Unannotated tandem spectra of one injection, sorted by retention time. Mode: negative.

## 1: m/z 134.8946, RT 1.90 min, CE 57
[52.4137, 2] [52.5006, 2] [99.9258, 24] [118.4426, 2] [134.8947, 100]

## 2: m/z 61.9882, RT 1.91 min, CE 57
[61.9882, 100]

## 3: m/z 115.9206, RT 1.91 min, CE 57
[69.3296, 3] [99.9258, 93] [115.9206, 100]

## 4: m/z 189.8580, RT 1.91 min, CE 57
[61.9882, 34] [75.8905, 2] [143.8650, 100] [161.8757, 58] [189.8577, 12]

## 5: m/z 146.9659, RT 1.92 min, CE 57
[61.9882, 100]

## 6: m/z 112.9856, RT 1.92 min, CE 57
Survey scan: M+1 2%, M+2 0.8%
[68.9957, 100] [112.9852, 3]

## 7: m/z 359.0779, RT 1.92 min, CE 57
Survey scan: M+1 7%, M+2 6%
[61.9882, 100] [69.8140, 9] [146.6431, 8] [220.1579, 11] [245.0274, 9]

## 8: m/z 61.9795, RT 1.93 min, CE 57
[61.9882, 100]

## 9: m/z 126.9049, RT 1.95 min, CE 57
[88.0381, 1] [106.0294, 1] [126.9050, 100]

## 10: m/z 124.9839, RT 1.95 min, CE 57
[61.9883, 100] [67.3803, 22] [68.1557, 23] [96.9600, 38] [104.9182, 22]

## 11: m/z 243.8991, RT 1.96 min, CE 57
[61.9882, 100] [89.9256, 2] [103.9201, 6] [105.9254, 2] [151.9134, 2] [197.9065, 15] [215.9203, 3] [243.8993, 30]

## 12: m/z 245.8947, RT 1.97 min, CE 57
[61.9882, 100] [63.9925, 2] [91.9212, 2] [121.9189, 1] [153.9089, 2] [199.9019, 15] [245.8948, 30]

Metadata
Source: Homo sapiens
MS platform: Thermo Q Exactive HF hybrid Orbitrap
Sample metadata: material: A549 cells; treatment: mock infection (DMEM only); strain: A549; time: 4 days; genotype: Human
Title: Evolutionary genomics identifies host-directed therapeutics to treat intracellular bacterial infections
